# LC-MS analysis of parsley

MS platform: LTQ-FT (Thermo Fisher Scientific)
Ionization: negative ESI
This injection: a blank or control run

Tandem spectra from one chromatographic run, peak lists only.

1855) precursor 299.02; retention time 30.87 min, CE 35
(206.95 222)
(252.96 10000)
(281.28 326)

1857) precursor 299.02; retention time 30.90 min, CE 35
(253.09 10000)
(254.98 306)
(280.92 369)
(283.17 1655)

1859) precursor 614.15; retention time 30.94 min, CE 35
(384.05 1947)
(431.64 1504)
(482.77 4426)
(518.11 7876)
(540.94 1953)
(543.92 1242)
(551.87 1329)
(567.83 10000)
(569.01 3960)
(570.10 2130)
(570.85 976)
(573.70 3701)
(577.53 7056)
(591.65 1659)
(596.47 7847)

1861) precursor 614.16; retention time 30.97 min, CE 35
(567.91 10000)
(570.24 8140)
(585.21 4529)
(588.78 917)
(595.71 8652)
(596.78 3057)
(605.01 4084)

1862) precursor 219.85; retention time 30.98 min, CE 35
(161.87 507)
(172.85 535)
(173.98 828)
(175.91 789)
(201.24 4199)
(202.01 10000)
(205.04 912)
(219.90 1921)

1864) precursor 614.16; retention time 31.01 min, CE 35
(193.83 599)
(340.02 468)
(497.70 3274)
(525.99 1074)
(567.87 7080)
(597.00 1332)
(599.84 1042)
(604.74 5659)
(605.57 10000)
(607.35 7734)
(613.90 558)

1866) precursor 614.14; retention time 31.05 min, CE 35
(523.51 3291)
(551.48 3289)
(560.40 10000)
(567.97 2010)
(569.89 2754)
(580.17 7412)
(595.72 3518)
(613.93 8535)

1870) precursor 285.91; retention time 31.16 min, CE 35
(224.02 266)
(229.05 267)
(240.00 10000)
(241.88 371)
(250.07 696)
(267.06 354)

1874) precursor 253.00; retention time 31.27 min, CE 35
(206.95 10000)
(209.01 623)
(234.97 730)

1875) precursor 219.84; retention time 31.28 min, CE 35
(124.97 516)
(145.79 807)
(173.00 511)
(173.84 231)
(175.84 1654)
(201.12 7788)
(201.97 10000)
(204.91 9209)
(219.79 729)

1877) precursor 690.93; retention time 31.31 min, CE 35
(582.50 1350)
(601.19 718)
(624.41 2256)
(658.73 8438)
(668.19 10000)
(672.88 446)
(676.81 4875)
(681.87 2305)

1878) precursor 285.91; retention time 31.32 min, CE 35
(212.02 229)
(215.97 283)
(239.96 10000)
(242.09 349)
(250.23 557)
(267.06 469)
(268.02 456)
(286.22 208)

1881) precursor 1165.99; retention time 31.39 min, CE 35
(906.43 467)
(1006.11 10000)

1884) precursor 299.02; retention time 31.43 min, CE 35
(253.08 10000)
(281.04 602)

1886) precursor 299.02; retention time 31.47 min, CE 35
(207.07 258)
(253.09 10000)
(255.22 247)
(281.29 470)

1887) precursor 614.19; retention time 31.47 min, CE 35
(517.85 367)
(567.89 4167)
(569.37 847)
(570.22 1570)
(575.84 2271)
(582.80 1389)
(587.15 2487)
(590.81 1774)
(591.59 10000)

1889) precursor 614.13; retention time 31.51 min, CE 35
(484.02 2617)
(576.30 5356)
(579.51 3035)
(582.59 10000)
(590.81 6484)
(595.72 5098)

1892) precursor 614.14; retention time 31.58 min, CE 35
(325.14 1309)
(396.03 2620)
(468.64 6626)
(479.49 1783)
(499.45 7593)
(514.55 1917)
(524.05 4666)
(525.79 4106)
(544.42 10000)
(550.93 2856)
(567.81 7432)
(569.82 8613)
(594.84 4978)
(604.56 3103)

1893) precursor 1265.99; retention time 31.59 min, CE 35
(1106.14 10000)

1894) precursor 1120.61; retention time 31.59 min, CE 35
(1080.66 9756)
(1102.75 7744)
(1120.85 10000)

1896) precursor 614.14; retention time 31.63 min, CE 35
(472.02 1046)
(521.82 5742)
(525.73 1517)
(526.77 4106)
(528.77 1736)
(531.00 2935)
(540.55 1271)
(543.29 751)
(550.22 1266)
(553.01 1097)
(568.15 4285)
(569.14 4207)
(578.90 1592)
(581.83 5845)
(585.34 3574)
(590.64 2189)
(594.63 10000)
(596.26 1097)
(599.68 5249)
(613.78 5566)

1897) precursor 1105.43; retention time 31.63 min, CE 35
(1084.65 4712)
(1086.06 10000)
(1105.18 2043)

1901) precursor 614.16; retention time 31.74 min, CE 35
(309.36 1667)
(540.01 4707)
(546.62 1141)
(547.26 1930)
(568.88 2280)
(569.62 3333)
(570.95 7896)
(581.40 10000)
(586.37 2456)
(595.53 5312)
(596.33 2661)

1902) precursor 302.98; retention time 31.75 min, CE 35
(211.21 212)
(212.31 364)
(219.12 350)
(240.97 232)
(256.99 10000)
(259.07 800)
(275.07 316)
(285.08 2072)

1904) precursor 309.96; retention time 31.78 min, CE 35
(217.89 1461)
(221.95 296)
(249.25 317)
(263.18 2249)
(264.11 316)
(265.09 3108)
(266.00 10000)
(291.15 316)
(294.96 1920)

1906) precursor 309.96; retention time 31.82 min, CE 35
(177.18 219)
(217.73 772)
(221.70 212)
(263.01 381)
(264.88 1449)
(265.99 10000)
(274.15 203)
(292.11 330)
(295.09 972)

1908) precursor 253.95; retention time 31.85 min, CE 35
(96.95 261)
(153.06 252)
(165.14 327)
(189.07 352)
(207.19 9219)
(208.02 10000)
(208.97 997)
(210.09 4233)
(217.84 811)
(233.81 242)
(235.97 6372)
(237.97 531)
(239.15 1296)
(240.07 1666)

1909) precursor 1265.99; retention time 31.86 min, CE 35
(1106.02 3137)
(1197.18 7959)
(1246.17 10000)

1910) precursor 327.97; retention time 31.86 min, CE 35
(236.03 282)
(281.93 10000)
(309.26 299)
(309.93 886)

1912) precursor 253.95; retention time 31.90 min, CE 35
(119.91 260)
(135.81 238)
(207.00 6816)
(208.03 10000)
(208.99 2834)
(210.02 2216)
(216.07 551)
(217.88 3169)
(224.01 326)
(235.84 4609)
(239.16 462)
(240.03 1119)

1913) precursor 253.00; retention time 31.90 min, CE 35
(207.00 10000)
(209.07 1737)
(225.24 285)
(235.07 261)

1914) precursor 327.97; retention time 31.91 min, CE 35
(235.93 842)
(281.23 2090)
(282.05 10000)
(283.91 319)
(285.09 241)
(291.92 259)

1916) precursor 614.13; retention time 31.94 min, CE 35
(303.09 665)
(427.01 1810)
(480.26 1787)
(497.64 798)
(519.15 2563)
(524.86 2576)
(543.20 834)
(546.24 382)
(546.87 1077)
(567.98 10000)
(568.94 834)
(569.74 2632)
(570.70 417)
(576.99 1497)
(577.98 4507)
(594.60 2397)
(595.62 4707)
(600.00 521)

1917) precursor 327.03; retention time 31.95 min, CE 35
(281.01 10000)
(281.96 216)
(283.00 722)

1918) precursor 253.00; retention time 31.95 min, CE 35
(207.02 10000)
(209.01 2260)

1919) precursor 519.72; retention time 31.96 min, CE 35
(387.42 9810)
(388.45 5483)
(400.21 5327)
(427.15 3594)
(431.83 4185)
(437.04 2041)
(451.90 3640)
(473.39 4031)
(474.00 3867)
(482.43 3647)
(490.90 10000)
(500.19 2047)
(502.05 5840)
(504.39 4116)
(519.95 3787)

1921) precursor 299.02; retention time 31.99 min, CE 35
(253.03 10000)
(255.01 334)
(281.20 516)
(283.10 560)

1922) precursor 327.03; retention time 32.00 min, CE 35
(231.13 496)
(281.09 10000)
(282.91 328)
(308.98 434)

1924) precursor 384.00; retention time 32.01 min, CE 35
(163.09 339)
(287.97 460)
(291.46 314)
(292.11 1492)
(294.07 814)
(315.24 291)
(324.10 664)
(326.35 266)
(337.14 1224)
(338.01 3376)
(338.97 4946)
(339.97 4951)
(348.02 1287)
(348.72 610)
(353.17 2115)
(354.25 1186)
(363.99 233)
(365.97 1494)
(369.05 10000)
(370.07 5737)
(384.11 325)

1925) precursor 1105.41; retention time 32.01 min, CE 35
(524.10 4231)
(1085.70 10000)
(1088.45 3167)
